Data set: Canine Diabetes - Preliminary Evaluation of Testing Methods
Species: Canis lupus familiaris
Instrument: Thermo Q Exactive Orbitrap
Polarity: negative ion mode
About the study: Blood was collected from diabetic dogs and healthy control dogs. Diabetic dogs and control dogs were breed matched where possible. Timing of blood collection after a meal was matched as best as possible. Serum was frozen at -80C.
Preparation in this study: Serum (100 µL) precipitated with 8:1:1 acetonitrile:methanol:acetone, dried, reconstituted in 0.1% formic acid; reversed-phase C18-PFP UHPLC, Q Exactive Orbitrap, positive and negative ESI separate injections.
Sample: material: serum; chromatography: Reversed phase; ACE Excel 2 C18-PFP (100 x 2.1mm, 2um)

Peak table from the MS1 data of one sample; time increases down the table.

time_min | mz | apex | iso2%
8.43 | 207.0774 | 1.8e5 | -
8.43 | 312.0182 | 9.8e4 | -
8.43 | 217.1080 | 8.5e4 | -
8.43 | 170.9443 | 7.3e4 | -
8.43 | 187.0072 | 5.0e4 | -
8.43 | 365.1374 | 3.9e4 | -
8.44 | 243.9742 | 3.0e5 | 10
8.44 | 329.0876 | 9.3e4 | -
8.44 | 187.0975 | 5.9e4 | -
8.46 | 272.0573 | 3.9e5 | -
8.46 | 353.0601 | 1.9e5 | -
8.46 | 334.0278 | 1.0e5 | -
8.46 | 314.8828 | 6.9e4 | -
8.46 | 84.0449 | 6.6e4 | -
8.46 | 220.0648 | 5.2e4 | -
8.47 | 230.0127 | 1.4e5 | -
8.49 | 203.0828 | 1.2e5 | -
8.49 | 186.1136 | 4.8e4 | -
8.49 | 481.2649 | 4.1e4 | -
8.50 | 170.8709 | 2.1e5 | -
8.50 | 172.8679 | 1.4e5 | -
8.50 | 126.8811 | 1.2e5 | -
8.50 | 128.8781 | 6.9e4 | -
8.50 | 71.0128 | 6.0e4 | -
8.51 | 114.0195 | 4.3e5 | -
8.51 | 322.0517 | 4.0e5 | -
8.51 | 290.0411 | 3.9e5 | -
8.51 | 384.0225 | 1.9e5 | -
8.51 | 257.9340 | 1.4e5 | -
8.51 | 362.0407 | 1.0e5 | -
8.51 | 292.0378 | 1.0e5 | -
8.51 | 158.8467 | 9.5e4 | -
8.51 | 170.8333 | 8.4e4 | -
8.51 | 312.0234 | 7.7e4 | -
8.51 | 344.0591 | 7.0e4 | -
8.51 | 241.9616 | 6.9e4 | -
8.51 | 390.0391 | 6.3e4 | -
8.51 | 168.8362 | 5.9e4 | -
8.51 | 157.0869 | 5.9e4 | -
8.51 | 172.8305 | 5.7e4 | -
8.51 | 166.8331 | 5.1e4 | -
8.51 | 275.1036 | 4.4e4 | -
8.51 | 310.0391 | 3.7e4 | -
8.51 | 452.0096 | 3.6e4 | -
8.51 | 161.8424 | 3.5e4 | -
8.53 | 361.2232 | 1.2e5 | -
8.53 | 184.0978 | 9.1e4 | -
8.53 | 203.0020 | 6.8e4 | -
8.53 | 167.0350 | 5.2e4 | -
8.53 | 179.0385 | 4.3e4 | -
8.54 | 212.0024 | 1.8e5 | -
8.54 | 530.2790 | 3.8e4 | -
8.56 | 107.0501 | 2.1e5 | -
8.56 | 166.9243 | 1.7e5 | -
8.56 | 257.0343 | 1.3e5 | -
8.56 | 263.0511 | 8.0e4 | -
8.56 | 320.8863 | 4.6e4 | -
8.56 | 365.1371 | 4.4e4 | -
8.56 | 325.0215 | 4.2e4 | -
8.57 | 175.0974 | 1.1e5 | -
8.59 | 232.0284 | 1.9e5 | -
8.59 | 344.8933 | 9.7e4 | -
8.59 | 220.0978 | 8.8e4 | -
8.60 | 317.0753 | 2.1e5 | -
8.60 | 190.0510 | 2.0e5 | -
8.60 | 375.1116 | 1.9e5 | -
8.60 | 283.1186 | 8.5e4 | -
8.60 | 317.1243 | 5.2e4 | -
8.60 | 166.0511 | 3.6e4 | -
8.63 | 164.9570 | 1.0e5 | -
8.63 | 277.0328 | 8.6e4 | -
8.63 | 79.9564 | 3.9e4 | -
8.65 | 254.9944 | 3.1e5 | 4
8.65 | 107.0494 | 1.4e5 | -
8.65 | 244.9656 | 8.6e4 | -
8.65 | 316.9649 | 7.8e4 | -
8.65 | 322.9816 | 7.5e4 | -
8.65 | 271.9845 | 6.6e4 | -
8.65 | 229.1081 | 3.3e4 | -
8.66 | 198.0866 | 4.9e4 | -
8.67 | 92.0250 | 8.8e4 | -
8.67 | 208.0617 | 5.0e4 | -
8.70 | 194.0821 | 1.3e5 | -
8.70 | 226.0178 | 1.1e5 | -
8.70 | 239.9972 | 7.4e4 | -
8.70 | 372.9012 | 4.2e4 | -
8.72 | 428.0920 | 1.8e5 | -
8.72 | 190.0510 | 1.2e5 | -
8.72 | 172.0405 | 7.8e4 | -
8.72 | 429.2106 | 4.1e4 | -
8.73 | 233.0430 | 3.0e5 | -
8.73 | 217.1080 | 1.1e5 | -
8.73 | 183.0662 | 9.9e4 | -
8.73 | 157.0871 | 7.9e4 | -
8.73 | 261.1341 | 7.0e4 | -
8.73 | 223.0142 | 7.0e4 | -
8.73 | 147.0452 | 6.7e4 | -
8.73 | 295.0135 | 6.5e4 | -
8.73 | 228.9938 | 6.0e4 | -
8.73 | 293.0796 | 4.9e4 | -
8.73 | 192.0303 | 4.5e4 | -
8.73 | 257.1031 | 3.7e4 | -
8.73 | 301.0306 | 3.6e4 | -
8.73 | 146.0249 | 3.5e4 | -
8.73 | 239.0916 | 3.3e4 | -
8.75 | 239.0537 | 5.4e4 | -
8.75 | 481.2654 | 4.7e4 | -
8.75 | 258.9810 | 4.6e4 | -
8.75 | 387.2025 | 3.2e4 | -
8.76 | 180.9731 | 4.3e5 | -
8.76 | 269.0100 | 1.9e5 | -
8.76 | 176.9604 | 6.3e4 | -
8.76 | 145.0870 | 5.9e4 | -
8.76 | 127.0765 | 5.6e4 | -
8.76 | 186.1134 | 4.8e4 | -
8.76 | 330.9806 | 4.7e4 | -
8.76 | 312.0182 | 3.7e4 | -
8.78 | 274.0697 | 3.0e5 | -
8.78 | 279.0444 | 2.4e5 | -
8.78 | 530.2792 | 2.3e5 | 8
8.78 | 336.0400 | 7.6e4 | -
8.78 | 212.1023 | 6.2e4 | -
8.78 | 264.0407 | 5.6e4 | -
8.78 | 185.0719 | 4.4e4 | -
8.78 | 164.0719 | 3.9e4 | -
8.79 | 151.0396 | 5.3e4 | -
8.82 | 347.1347 | 7.4e4 | -
8.82 | 305.1607 | 3.8e4 | -
8.83 | 304.9139 | 1.3e5 | -
8.83 | 185.0818 | 4.1e4 | -
8.85 | 104.9537 | 1.8e5 | -
8.85 | 300.9021 | 3.5e4 | -
8.86 | 207.0120 | 3.6e5 | 4
8.86 | 200.1292 | 1.7e5 | -
8.86 | 201.1132 | 7.9e4 | -
8.86 | 98.0245 | 7.3e4 | -
8.88 | 261.1342 | 3.8e5 | -
8.88 | 374.1278 | 1.7e5 | -
8.88 | 280.9930 | 1.3e5 | -
8.88 | 282.9909 | 1.1e5 | -
8.88 | 135.0453 | 9.2e4 | -
8.88 | 159.1027 | 9.1e4 | -
8.88 | 203.0019 | 4.7e4 | -
8.88 | 329.1219 | 4.3e4 | -
8.88 | 259.1185 | 4.2e4 | -
8.88 | 188.0353 | 4.0e4 | -
8.89 | 246.0882 | 1.7e5 | -
8.89 | 310.9309 | 1.2e5 | -
8.89 | 189.1132 | 4.3e4 | -
8.91 | 153.0193 | 4.0e5 | -
8.91 | 232.9146 | 9.3e4 | -
8.91 | 317.1608 | 4.1e4 | -
8.92 | 129.9758 | 1.2e5 | -
8.92 | 514.2842 | 6.6e4 | -
8.94 | 115.0764 | 4.7e5 | -
8.94 | 163.0401 | 3.0e5 | -
8.94 | 227.0537 | 4.1e4 | -
8.94 | 332.1173 | 3.5e4 | -
8.97 | 151.0401 | 5.6e4 | -
8.97 | 94.9247 | 4.1e4 | -
8.97 | 259.1185 | 3.5e4 | -
8.98 | 259.0280 | 8.9e4 | -
8.98 | 530.2793 | 6.9e4 | -
8.98 | 185.0818 | 5.4e4 | -
8.98 | 189.1132 | 5.2e4 | -
8.98 | 171.1028 | 3.7e4 | -
8.98 | 335.1252 | 3.2e4 | -
9.00 | 543.2811 | 1.2e5 | -
9.00 | 231.1237 | 7.9e4 | -
9.00 | 378.9183 | 4.6e4 | -
9.00 | 229.1082 | 3.3e4 | -
9.01 | 429.2108 | 4.4e4 | -
9.04 | 181.0542 | 5.1e4 | -
9.05 | 306.0296 | 2.7e5 | -
9.05 | 234.0302 | 2.4e5 | 35
9.05 | 312.0465 | 1.8e5 | -
9.05 | 261.0492 | 1.2e5 | -
9.05 | 374.0168 | 8.8e4 | -
9.05 | 212.0483 | 4.5e4 | -
9.05 | 296.0007 | 3.8e4 | -
9.07 | 413.2543 | 2.3e5 | -
9.07 | 199.0975 | 1.0e5 | -
9.07 | 149.0243 | 6.4e4 | -
9.07 | 224.0929 | 5.8e4 | -
9.08 | 145.0870 | 2.8e5 | -
9.08 | 453.1766 | 1.5e5 | -
9.08 | 167.0714 | 4.3e4 | -
9.10 | 248.9603 | 1.7e5 | -
9.13 | 186.1134 | 5.0e4 | -
9.14 | 305.1607 | 3.5e4 | -
9.14 | 174.0559 | 3.3e4 | -
9.16 | 212.0023 | 4.6e5 | 4
9.16 | 333.1554 | 1.5e5 | -
9.16 | 181.0543 | 4.1e4 | -
9.17 | 92.0250 | 1.2e5 | -
9.17 | 241.1082 | 1.0e5 | -
9.17 | 541.2655 | 9.4e4 | -
9.17 | 232.0226 | 9.0e4 | -
9.17 | 331.0856 | 5.1e4 | -
9.17 | 249.0127 | 4.2e4 | -
9.19 | 313.0805 | 3.8e5 | -
9.19 | 319.1297 | 8.6e4 | -
9.19 | 658.3263 | 5.4e4 | -
9.19 | 121.9441 | 3.5e4 | -
9.20 | 200.1292 | 3.3e5 | -
9.20 | 418.1384 | 1.3e5 | -
9.20 | 137.0481 | 9.3e4 | -
9.20 | 146.9661 | 7.1e4 | -
9.20 | 308.0209 | 5.4e4 | -
9.20 | 387.0756 | 4.3e4 | -
9.20 | 253.1443 | 3.4e4 | -
9.22 | 243.1236 | 2.0e5 | -
9.22 | 271.0500 | 1.8e5 | -
9.22 | 277.0667 | 1.1e5 | -
9.22 | 119.9470 | 1.1e5 | -
9.22 | 159.1026 | 6.8e4 | -
9.22 | 530.2792 | 5.8e4 | -
9.23 | 262.0252 | 1.5e5 | -
9.23 | 334.0244 | 1.4e5 | -
9.23 | 512.2686 | 1.4e5 | -
9.23 | 340.0414 | 9.8e4 | -
9.23 | 347.1242 | 8.2e4 | -
9.23 | 264.0219 | 4.6e4 | -
9.23 | 402.0116 | 4.1e4 | -
9.24 | 218.9789 | 3.8e5 | 8
9.24 | 173.0819 | 1.7e5 | -
9.24 | 131.0714 | 1.2e5 | -
9.24 | 197.9632 | 8.8e4 | -
9.24 | 222.9739 | 8.5e4 | -
9.24 | 344.6543 | 6.5e4 | -
9.24 | 582.2717 | 3.5e4 | -
9.24 | 193.0353 | 3.4e4 | -
9.28 | 541.2655 | 1.2e5 | -
9.28 | 144.0666 | 5.8e4 | -
9.28 | 213.0745 | 5.1e4 | -
9.29 | 215.0019 | 3.3e5 | 6
9.29 | 232.9947 | 3.3e5 | 7
9.30 | 660.3423 | 9.5e4 | -
9.30 | 316.9477 | 4.8e4 | -
9.32 | 357.1013 | 1.8e5 | -
9.32 | 158.9786 | 1.7e5 | -
9.32 | 259.1184 | 6.7e4 | -
9.32 | 530.2794 | 5.7e4 | -
9.32 | 143.0714 | 3.5e4 | -
9.33 | 248.9895 | 1.7e5 | 10
9.33 | 279.0331 | 7.0e4 | -
9.33 | 200.1292 | 4.8e4 | -
9.35 | 178.9489 | 1.0e5 | -
9.35 | 286.0727 | 7.6e4 | -
9.35 | 197.0823 | 6.0e4 | -
9.36 | 79.9564 | 1.2e5 | -
9.36 | 243.1237 | 9.9e4 | -
9.36 | 179.0715 | 4.6e4 | -
9.38 | 328.9648 | 2.5e5 | -
9.38 | 421.0033 | 1.5e5 | -
9.38 | 297.0046 | 8.5e4 | -
9.38 | 396.9519 | 7.0e4 | -
9.38 | 200.0925 | 4.6e4 | -
9.38 | 199.2994 | 3.9e4 | -
9.38 | 301.1405 | 3.9e4 | -
9.38 | 176.9521 | 3.5e4 | -
9.38 | 358.9760 | 3.2e4 | -
9.39 | 256.9657 | 1.8e5 | 32
9.39 | 334.9818 | 1.8e5 | -
9.39 | 411.0730 | 9.5e4 | -
9.39 | 283.9847 | 8.9e4 | -
9.39 | 198.7113 | 3.3e4 | -
9.40 | 582.2713 | 1.2e5 | -
9.40 | 196.0073 | 8.4e4 | -
9.40 | 295.1549 | 7.8e4 | -
9.40 | 409.2234 | 6.3e4 | -
9.40 | 249.0068 | 3.5e4 | -
9.42 | 510.2529 | 8.4e4 | -
9.42 | 236.0965 | 4.1e4 | -
9.43 | 197.0820 | 7.7e4 | -
9.45 | 214.1448 | 3.9e5 | -
9.45 | 343.0856 | 5.1e4 | -
9.46 | 228.9940 | 1.6e5 | -
9.46 | 151.0401 | 5.8e4 | -
9.46 | 169.0870 | 5.6e4 | -
9.46 | 185.0820 | 3.5e4 | -
9.49 | 343.2124 | 2.3e5 | -
9.49 | 227.0925 | 2.0e5 | -
9.49 | 257.1031 | 4.0e4 | -
9.50 | 401.2099 | 3.4e5 | -
9.50 | 385.1618 | 3.3e5 | -
9.50 | 403.2071 | 1.0e5 | -
9.50 | 417.1584 | 6.3e4 | -
9.50 | 230.0853 | 5.2e4 | -
9.52 | 676.3373 | 2.1e5 | -
9.52 | 167.0714 | 3.4e4 | -
9.54 | 335.0232 | 7.0e4 | -
9.54 | 245.0123 | 5.4e4 | -
9.54 | 269.0102 | 3.7e4 | -
9.55 | 530.2791 | 9.2e4 | -
9.55 | 245.1393 | 6.9e4 | -
9.55 | 197.0819 | 3.8e4 | -
9.56 | 439.1974 | 7.4e4 | -
9.58 | 243.1236 | 1.3e5 | -
9.58 | 221.0795 | 1.1e5 | -
9.58 | 514.2845 | 8.7e4 | -
9.58 | 512.2688 | 6.3e4 | -
9.59 | 238.9316 | 4.0e4 | -
9.59 | 387.1665 | 4.0e4 | -
9.59 | 384.1487 | 3.6e4 | -
9.61 | 409.2231 | 2.2e5 | -
9.61 | 399.1943 | 1.4e5 | -
9.61 | 230.0822 | 1.3e5 | -
9.61 | 227.0020 | 1.0e5 | -
9.61 | 357.1013 | 9.7e4 | -
9.61 | 375.1661 | 3.7e4 | -
9.61 | 403.1619 | 3.5e4 | -
9.61 | 227.1289 | 3.4e4 | -
9.62 | 249.0321 | 1.8e5 | -
9.64 | 275.0959 | 2.3e5 | 4
9.64 | 343.2124 | 9.3e4 | -
9.64 | 173.0821 | 6.6e4 | -
9.64 | 129.0922 | 6.3e4 | -
9.64 | 273.0439 | 5.7e4 | -
9.64 | 273.1344 | 3.3e4 | -
9.65 | 453.1767 | 1.3e5 | -
9.67 | 418.1920 | 1.7e5 | -
9.67 | 171.1027 | 9.1e4 | -
9.67 | 411.1834 | 5.7e4 | -
9.67 | 335.6490 | 3.5e4 | -
9.68 | 146.9661 | 7.4e4 | -
9.68 | 197.9631 | 7.4e4 | -
9.70 | 159.1026 | 2.7e5 | -
9.70 | 237.1131 | 1.3e5 | -
9.70 | 227.0906 | 3.5e4 | -
9.71 | 189.1132 | 8.5e4 | -
9.73 | 257.1394 | 5.3e4 | -
9.74 | 245.0487 | 7.5e4 | -
9.74 | 121.9441 | 3.6e4 | -
9.75 | 185.0819 | 3.7e4 | -
9.77 | 498.2895 | 4.5e5 | 7
9.79 | 277.0211 | 5.2e4 | -
9.79 | 371.1708 | 4.6e4 | -
9.79 | 273.1344 | 4.2e4 | -
9.79 | 743.3497 | 3.5e4 | -
9.80 | 129.9758 | 1.3e5 | -
9.80 | 119.9470 | 1.1e5 | -
9.80 | 387.1662 | 4.0e4 | -
9.80 | 127.0765 | 4.0e4 | -
9.80 | 245.1394 | 3.4e4 | -
9.81 | 243.0330 | 5.7e4 | -
9.83 | 411.2387 | 5.7e4 | -
9.83 | 343.0856 | 3.9e4 | -
9.84 | 223.0951 | 1.3e5 | -
9.84 | 418.1918 | 1.2e5 | -
9.84 | 350.6729 | 3.5e4 | -
9.86 | 336.6569 | 8.2e4 | -
9.87 | 247.0102 | 2.8e5 | 9
9.87 | 475.1946 | 2.6e5 | -
9.87 | 496.2740 | 3.4e4 | -
9.89 | 215.0384 | 4.3e5 | 4
9.89 | 214.1448 | 1.3e5 | -
9.90 | 417.1841 | 2.4e5 | -
9.90 | 251.0536 | 1.4e5 | -
9.90 | 211.0975 | 1.3e5 | -
9.90 | 151.0401 | 8.4e4 | -
9.90 | 297.0491 | 7.7e4 | -
9.90 | 168.0422 | 6.3e4 | -
9.90 | 119.0251 | 5.0e4 | -
9.90 | 674.3215 | 4.0e4 | -
9.90 | 337.1589 | 3.4e4 | -
9.92 | 109.0407 | 3.4e5 | -
9.92 | 321.0436 | 2.6e5 | -
9.92 | 131.0362 | 1.3e5 | -
9.92 | 134.0361 | 1.1e5 | -
9.92 | 125.0356 | 1.1e5 | -
9.92 | 148.0516 | 1.1e5 | -
9.92 | 107.0250 | 1.1e5 | -
9.92 | 120.0568 | 1.0e5 | -
9.92 | 140.0466 | 8.5e4 | -
9.92 | 157.0518 | 6.4e4 | -
9.92 | 133.0520 | 5.8e4 | -
9.92 | 123.0201 | 5.3e4 | -
9.92 | 121.0408 | 4.9e4 | -
9.92 | 281.0100 | 4.8e4 | -
9.92 | 298.8878 | 4.3e4 | -
9.92 | 91.0293 | 4.1e4 | -
9.92 | 97.0404 | 3.9e4 | -
9.92 | 150.0309 | 3.4e4 | -
9.92 | 138.0673 | 3.4e4 | -
9.93 | 213.1132 | 2.5e5 | -
9.93 | 343.2123 | 1.5e5 | -
9.93 | 512.2687 | 1.0e5 | -
9.93 | 113.0355 | 9.9e4 | -
9.93 | 95.0247 | 6.9e4 | -
9.93 | 127.0513 | 6.4e4 | -
9.93 | 164.0466 | 5.5e4 | -
9.93 | 202.0735 | 3.4e4 | -
9.93 | 138.0310 | 3.4e4 | -
9.95 | 148.9189 | 3.3e4 | -
9.96 | 347.1245 | 2.9e5 | -
9.96 | 209.0368 | 2.6e5 | -
9.96 | 134.0611 | 2.0e5 | -
9.96 | 130.0411 | 1.1e5 | -
9.96 | 241.1078 | 9.5e4 | -
